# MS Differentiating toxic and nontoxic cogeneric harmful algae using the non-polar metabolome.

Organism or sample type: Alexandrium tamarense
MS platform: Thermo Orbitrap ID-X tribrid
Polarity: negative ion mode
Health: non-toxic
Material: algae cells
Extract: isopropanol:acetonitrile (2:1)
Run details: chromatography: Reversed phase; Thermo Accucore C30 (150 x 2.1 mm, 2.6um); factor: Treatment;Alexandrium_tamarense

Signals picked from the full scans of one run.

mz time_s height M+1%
1455.056 228 1.2e5 123
1897.246 228 1.6e5 -
784.555 229 1.9e5 62
1566.968 229 1.1e5 -
1712.180 229 1.1e5 110
784.563 230 2.0e5 60
1898.249 230 1.8e5 74
837.652 231 1.5e5 -
851.624 231 1.3e5 -
1679.193 231 1.5e5 136
593.432 231 9.8e4 -
719.487 232 6.6e5 34
719.495 232 4.3e5 52
784.573 232 2.6e5 -
1468.092 232 1.2e5 113
846.529 232 2.0e5 37
1544.161 232 1.1e5 103
720.490 233 2.6e5 25
1505.071 234 5.4e5 92
742.503 234 1.2e5 -
756.518 234 9.6e4 -
631.334 235 2.2e5 34
705.474 235 1.5e5 49
585.328 235 5.9e5 11
972.627 235 4.7e5 50
875.562 235 1.6e5 52
793.559 235 1.2e5 61
746.542 235 1.2e5 57
745.511 236 2.7e5 35
1552.070 236 2.5e5 83
811.475 236 2.2e5 45
837.585 236 2.1e5 46
1615.129 236 5.5e5 110
669.450 236 4.1e5 46
1487.982 236 2.3e5 130
749.480 236 2.2e5 41
736.493 236 1.4e5 -
1624.113 237 3.1e5 96
158.975 237 2.8e5 -
1044.564 237 2.1e5 42
586.332 237 1.7e5 -
969.508 237 1.5e5 -
1093.570 237 1.0e5 -
586.484 237 1.0e5 -
1014.517 237 3.0e5 -
1013.514 237 2.6e5 -
843.412 237 2.3e5 58
793.515 237 2.0e5 42
674.477 237 1.8e5 56
1043.561 237 1.7e5 -
975.515 237 1.6e5 76
1434.005 237 1.6e5 -
1665.998 237 1.4e5 99
1681.994 237 1.2e5 140
915.457 238 5.5e5 61
878.528 238 2.4e5 -
1459.017 238 1.5e5 -
929.525 238 4.2e5 51
1107.319 238 3.0e5 27
969.514 238 2.8e5 37
772.514 238 2.7e5 36
871.558 238 2.4e5 45
1168.931 238 2.1e5 -
173.435 238 2.1e5 -
863.531 238 2.0e5 -
1654.054 238 1.8e5 117
800.569 238 1.3e5 64
1040.902 238 1.1e5 -
1739.047 238 1.0e5 110
996.658 239 4.0e5 81
1780.147 239 3.5e5 129
597.452 239 2.3e5 52
1123.664 239 2.0e5 39
1066.918 239 1.1e5 -
1567.093 240 4.1e5 100
1167.927 240 1.8e5 -
821.542 240 6.4e5 55
231.932 240 1.9e5 -
750.553 240 1.6e5 57
981.487 240 1.4e5 60
951.507 240 1.2e5 -
784.574 241 6.2e5 48
712.492 241 2.4e5 41
883.848 241 1.9e5 56
786.530 241 1.5e5 50
687.557 241 1.5e5 -
699.465 241 1.3e5 -
909.579 241 1.1e5 79
935.555 241 9.9e4 88
649.449 241 5.8e5 47
911.482 241 4.0e5 65
949.570 241 2.5e5 79
917.544 241 1.9e5 48
648.453 241 1.7e5 -
486.428 241 1.7e5 36
1409.959 241 1.7e5 96
1265.983 241 1.3e5 -
1035.528 241 1.1e5 -
913.585 241 1.0e5 -
700.492 242 2.8e5 -
835.569 242 1.3e5 -
850.569 242 1.0e5 56
914.598 242 9.7e4 65
970.527 242 3.4e5 40
537.426 242 2.7e5 27
761.498 242 1.7e5 -
1638.131 242 1.5e5 147
971.554 242 9.9e4 68
839.514 243 2.4e5 45
765.483 243 2.3e5 -
1621.187 243 2.2e5 103
1548.119 243 1.6e5 109
885.504 243 1.3e5 -
313.079 243 9.7e4 -
798.574 243 6.7e5 55
1080.933 243 6.3e5 69
1712.189 243 3.1e5 133
724.480 243 1.3e5 -
1173.762 243 1.2e5 88
925.567 243 1.1e5 41
1644.188 244 6.2e5 100
1479.091 244 2.2e5 111
561.419 244 2.0e5 33
1003.583 244 1.7e5 63
1221.783 245 3.2e5 75
549.527 245 2.1e5 40
1175.775 245 1.1e5 109
1666.171 245 9.6e4 87
745.482 245 1.4e5 -
579.535 246 9.5e4 -
882.559 246 2.4e5 63
701.500 246 2.3e5 52
933.539 246 1.9e5 74
1048.504 246 1.8e5 55
649.484 246 1.6e5 -
1616.112 246 1.6e5 129
719.466 246 1.6e5 -
847.603 246 1.2e5 -
796.595 246 1.2e5 -
1042.548 246 1.1e5 -
969.524 247 4.3e5 -
527.412 247 4.2e5 40
873.537 247 3.0e5 61
495.454 247 3.0e5 39
845.467 247 2.3e5 -
1009.591 247 2.2e5 68
1015.529 247 2.2e5 44
968.511 247 2.0e5 -
1030.522 247 1.5e5 66
1013.514 247 1.4e5 58
725.482 247 1.0e5 -
675.465 247 9.8e4 -
861.502 247 3.3e5 49
774.500 247 3.2e5 -
935.554 247 2.6e5 79
721.460 247 2.4e5 43
159.975 247 2.1e5 -
949.533 247 9.9e4 -
760.522 248 2.2e5 -
750.497 248 1.7e5 -
991.581 248 1.4e5 51
1018.585 248 1.3e5 93
947.554 248 1.3e5 71
156.981 248 9.7e4 -
767.532 248 3.5e5 37
999.534 248 3.3e5 76
632.489 248 2.4e5 56
814.525 248 1.8e5 -
1041.545 248 1.6e5 -
846.470 248 1.5e5 -
938.531 248 1.2e5 -
1231.716 248 1.1e5 -
932.659 248 1.0e5 -
733.502 249 4.9e5 44
1059.592 249 3.5e5 69
893.545 249 2.3e5 38
1460.049 249 1.4e5 89
1571.054 249 1.3e5 75
817.548 249 1.2e5 -
759.518 249 4.2e5 -
812.509 249 3.3e5 52
1009.555 249 2.2e5 67
939.535 249 1.2e5 -
890.525 250 5.8e5 51
936.515 250 2.8e5 73
1600.077 250 2.6e5 100
776.532 250 2.4e5 64
600.499 250 1.6e5 37
757.526 250 1.1e5 -
762.508 251 4.1e5 51
858.610 251 3.8e5 58
636.476 251 2.1e5 46
645.450 251 1.4e5 -
1567.067 251 1.1e5 -
760.483 251 2.2e5 47
714.493 252 3.0e5 55
856.511 252 1.4e5 48
870.610 252 3.6e5 56
764.567 252 2.0e5 -
583.414 252 1.2e5 -
861.560 253 4.6e5 47
849.585 253 2.2e5 66
906.556 253 1.4e5 -
961.611 253 1.2e5 67
455.014 253 9.9e4 -
917.572 253 9.8e4 -
838.569 253 6.5e5 50
800.545 253 3.6e5 52
792.561 253 1.3e5 58
924.551 253 1.3e5 59
952.546 253 9.5e4 -
764.568 254 2.3e5 47
734.467 254 1.5e5 -
907.560 254 1.3e5 -
946.549 254 1.0e5 -
724.573 254 4.6e5 49
688.477 254 2.7e5 50
345.104 254 2.5e5 -
813.490 254 1.6e5 62
908.611 254 1.2e5 77
610.460 254 1.1e5 -
701.480 255 5.2e5 46
299.099 255 4.6e5 12
690.531 255 4.0e5 53
527.412 255 2.6e5 26
830.615 255 2.4e5 67
1065.582 255 2.1e5 75
977.492 255 2.1e5 80
674.468 255 1.9e5 -
574.484 255 1.9e5 39
1231.716 255 1.7e5 67
873.561 255 1.6e5 47
1050.520 255 1.5e5 69
701.500 255 1.4e5 52
1044.564 255 1.2e5 -
549.527 255 1.2e5 43
727.515 255 1.1e5 -
846.610 255 1.1e5 75
771.527 255 1.1e5 -
675.465 256 6.6e5 40
814.532 256 2.0e5 -
543.410 256 1.3e5 -
1027.565 256 1.2e5 74
983.503 256 1.1e5 94
1397.975 256 1.1e5 72
634.505 256 6.5e5 48
911.520 256 5.9e5 56
969.524 256 4.0e5 81
383.353 256 3.3e5 -
949.498 256 3.2e5 62
697.460 256 3.2e5 51
495.454 256 2.8e5 39
933.517 256 1.6e5 74
774.529 256 1.4e5 -
563.540 256 1.3e5 -
1029.597 256 1.3e5 79
821.467 257 4.8e5 67
293.176 257 3.8e5 20
630.477 257 3.6e5 41
1057.576 257 3.4e5 80
759.526 257 3.3e5 -
1369.981 257 3.3e5 93
789.511 257 3.1e5 56
1550.087 257 2.9e5 130
967.508 257 2.8e5 64
843.560 257 1.8e5 -
819.484 257 1.7e5 75
810.537 257 1.6e5 45
1092.700 257 1.1e5 -
337.029 257 1.1e5 -
702.493 257 1.0e5 -
999.534 257 4.4e5 84
589.450 257 3.0e5 39
922.552 257 1.7e5 -
806.542 258 6.8e5 54
1121.334 258 2.6e5 48
1041.545 258 2.1e5 77
997.648 258 6.3e5 57
1423.054 258 4.2e5 100
649.552 258 4.1e5 43
1287.733 258 3.1e5 56
933.539 258 2.8e5 74
529.427 258 1.9e5 -
863.533 258 1.9e5 64
656.493 258 1.6e5 43
844.564 258 9.9e4 -
673.507 259 5.6e5 -
1333.000 259 1.4e5 94
1480.075 259 1.3e5 -
875.529 259 1.3e5 55
844.535 259 1.0e5 -
1342.025 260 2.6e5 83
197.808 260 1.9e5 -
1272.017 260 1.3e5 -
195.811 260 1.2e5 -
1013.586 260 1.2e5 -
760.483 260 1.0e5 -
806.483 261 1.9e5 63
674.510 261 1.5e5 -
828.540 261 1.2e5 67
782.496 261 1.1e5 -
1383.016 261 5.7e5 94
841.536 261 3.2e5 41
830.555 261 3.0e5 44
872.626 261 2.7e5 65
521.470 261 2.3e5 32
840.530 261 2.1e5 -
823.558 261 1.6e5 52
1014.589 261 1.3e5 -
986.558 262 4.2e5 75
785.542 262 2.6e5 63
664.516 262 1.9e5 44
600.499 262 1.2e5 -
1001.541 262 1.2e5 -
675.568 262 6.4e5 50
749.473 262 3.8e5 -
1498.006 262 2.6e5 89
660.521 262 1.9e5 55
170.833 262 1.6e5 -
1085.258 262 9.6e4 -
869.500 263 2.2e5 37
483.454 263 1.9e5 -
852.584 263 1.5e5 64
168.836 263 1.4e5 -
1497.010 263 1.1e5 -
417.017 263 9.6e4 -
1409.032 263 2.4e5 100
1009.555 263 2.0e5 94
774.495 263 1.9e5 69
835.538 263 1.6e5 52
743.532 263 1.5e5 58
1524.005 263 1.4e5 96
955.559 263 1.2e5 -
833.522 263 1.1e5 68
341.145 263 9.6e4 -
854.549 263 9.5e4 -
981.487 264 3.6e5 80
764.511 264 2.9e5 62
173.435 264 2.1e5 -
971.554 264 1.7e5 53
1260.016 264 1.5e5 77
750.477 264 1.5e5 -
327.233 264 1.4e5 -
439.380 264 1.1e5 -
723.557 264 9.6e4 -
740.547 264 2.2e5 47
1347.958 264 2.1e5 95
1354.999 264 2.0e5 78
1011.498 264 1.9e5 51
731.522 264 1.4e5 -
691.563 264 1.1e5 -
890.606 264 1.1e5 -
835.605 264 1.0e5 -
1027.566 265 5.3e5 72
659.505 265 2.4e5 -
699.523 265 2.1e5 -
721.503 265 1.7e5 -
614.497 265 1.5e5 -
1373.959 265 1.3e5 92
815.506 265 9.8e4 -
569.022 265 9.5e4 -
997.519 266 3.2e5 72
689.511 266 2.3e5 -
719.452 266 2.2e5 -
746.488 266 2.1e5 72
713.492 266 2.0e5 -
367.264 266 1.8e5 -
910.590 266 1.8e5 48
772.522 266 1.6e5 -
607.458 266 1.6e5 56
1043.561 266 1.5e5 -
173.436 266 1.4e5 -
1204.952 266 1.3e5 78
642.490 266 1.2e5 -
643.493 266 1.1e5 -
533.043 266 1.0e5 -
485.005 266 9.7e4 -
770.480 266 9.5e4 -
1185.994 266 3.6e5 86
1288.039 266 2.5e5 -
882.683 266 1.2e5 -
1197.911 266 1.1e5 -
915.546 267 3.5e5 54
636.277 267 2.7e5 -
640.515 267 2.3e5 38
589.496 267 1.8e5 -
800.553 267 1.5e5 75
1437.066 267 1.2e5 107
755.532 267 3.1e5 55
1287.036 268 6.2e5 -
688.425 268 2.9e5 37
689.547 268 1.9e5 -
909.509 268 1.8e5 -
1486.041 268 1.5e5 126
1576.093 268 3.4e5 98
1337.026 269 5.0e5 89
1039.596 269 3.7e5 54
847.444 269 3.5e5 45
871.465 269 3.2e5 49
1715.059 269 2.1e5 45
